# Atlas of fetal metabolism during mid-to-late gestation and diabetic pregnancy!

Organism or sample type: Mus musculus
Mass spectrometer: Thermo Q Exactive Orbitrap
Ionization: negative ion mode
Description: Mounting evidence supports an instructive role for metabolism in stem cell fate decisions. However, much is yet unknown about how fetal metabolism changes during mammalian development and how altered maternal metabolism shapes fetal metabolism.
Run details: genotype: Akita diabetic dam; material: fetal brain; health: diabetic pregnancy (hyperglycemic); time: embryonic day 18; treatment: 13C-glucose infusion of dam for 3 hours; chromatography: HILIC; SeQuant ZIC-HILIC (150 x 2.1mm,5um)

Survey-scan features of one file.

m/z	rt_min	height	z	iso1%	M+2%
240.0719	3.44	1.3e4	-	-	-
358.8797	3.44	1.2e4	-	-	-
322.0762	3.49	1.9e5	1	12	-
429.1900	3.49	1.6e5	1	19	-
212.0013	3.49	1.1e5	-	-	-
459.1950	3.49	9.2e4	1	19	-
146.0808	3.49	6.9e4	-	-	-
309.1119	3.49	6.7e4	-	-	-
215.0665	3.49	6.5e4	1	19	-
456.2340	3.49	5.7e4	1	23	-
219.1000	3.49	4.2e4	-	-	-
257.0772	3.49	3.5e4	-	-	-
182.0450	3.49	2.9e4	-	-	-
478.0302	3.49	2.4e4	-	-	-
470.0443	3.49	2.4e4	-	-	-
422.0352	3.49	2.3e4	-	-	-
237.0544	3.49	1.8e4	-	-	-
444.2024	3.49	1.7e4	-	-	-
171.0763	3.49	1.7e4	-	-	-
407.1458	3.49	1.6e4	-	-	-
195.0321	3.49	1.5e4	-	-	-
670.2819	3.49	1.4e4	-	-	-
382.1278	3.49	1.3e4	-	-	-
434.2131	3.49	1.2e4	-	-	-
482.0022	3.49	1.1e4	-	-	-
218.0191	3.55	1.3e5	-	-	-
132.0111	3.55	1.2e5	-	-	-
218.0914	3.55	9.3e4	-	-	-
182.9343	3.55	9.0e4	-	-	-
262.0667	3.55	8.7e4	-	-	-
445.1988	3.55	7.6e4	1	21	-
451.1721	3.55	5.0e4	-	-	-
321.0799	3.55	4.8e4	-	-	-
256.0586	3.55	4.5e4	-	-	-
218.1452	3.55	3.8e4	-	-	-
244.0990	3.55	2.7e4	-	-	-
392.1188	3.55	2.5e4	-	-	-
185.0287	3.55	2.5e4	-	-	-
218.1265	3.55	2.0e4	-	-	-
71.0484	3.55	1.9e4	-	-	-
481.1771	3.55	1.9e4	-	-	-
344.1456	3.55	1.8e4	-	-	-
218.0851	3.55	1.8e4	-	-	-
236.0039	3.55	1.6e4	-	-	-
323.1090	3.55	1.4e4	-	-	-
274.0604	3.55	1.3e4	-	-	-
218.1361	3.60	1.3e5	1	12	-
218.0667	3.60	1.2e5	1	9	-
188.0553	3.60	6.3e4	-	-	-
256.0933	3.60	5.0e4	-	-	-
218.1231	3.60	2.2e4	-	-	-
221.0291	3.60	2.1e4	-	-	-
257.9241	3.60	1.9e4	-	-	-
440.1400	3.60	1.7e4	-	-	-
292.0854	3.60	1.7e4	-	-	-
163.0601	3.60	1.2e4	-	-	-
72.9683	3.60	1.2e4	-	-	-
88.0390	3.65	9.2e4	-	-	-
180.0403	3.65	6.3e4	-	-	-
258.9204	3.65	6.2e4	-	-	-
243.0802	3.65	6.0e4	-	-	-
276.9310	3.65	5.6e4	-	-	-
218.0601	3.65	2.9e4	-	-	-
218.1484	3.65	2.8e4	-	-	-
435.1972	3.65	2.7e4	-	-	-
94.9690	3.65	2.2e4	-	-	-
218.0805	3.65	2.1e4	-	-	-
218.0765	3.65	1.7e4	-	-	-
344.0578	3.65	1.7e4	-	-	-
399.1428	3.65	1.3e4	-	-	-
408.1138	3.71	1.4e5	1	17	-
180.0325	3.71	1.3e5	-	-	-
218.1398	3.71	1.1e5	-	-	-
243.1343	3.71	4.9e4	-	-	-
167.0155	3.71	4.8e4	-	-	-
120.9951	3.71	2.9e4	-	-	-
430.0954	3.71	2.5e4	-	-	-
110.9743	3.71	2.2e4	-	-	-
244.1294	3.71	1.5e4	-	-	-
143.0111	3.71	1.2e4	-	-	-
133.0596	3.71	1.2e4	-	-	-
164.0011	3.76	2.1e5	-	-	-
379.0146	3.76	1.5e5	1	15	-
218.0696	3.76	8.4e4	-	-	-
407.1095	3.76	4.2e4	-	-	-
210.9851	3.76	4.2e4	-	-	-
111.0074	3.76	4.0e4	-	-	-
370.9542	3.76	2.5e4	-	-	-
174.0547	3.76	1.8e4	-	-	-
94.9916	3.76	1.6e4	-	-	-
416.0999	3.76	1.5e4	-	-	-
122.0233	3.76	1.5e4	-	-	-
166.0729	3.81	1.3e5	-	-	-
165.9945	3.81	1.2e5	-	-	-
218.1869	3.81	9.7e4	-	-	-
489.1011	3.81	4.4e4	-	-	-
400.0907	3.81	4.3e4	-	-	-
166.0452	3.81	3.8e4	-	-	-
144.0652	3.81	3.2e4	-	-	-
443.9558	3.81	2.6e4	-	-	-
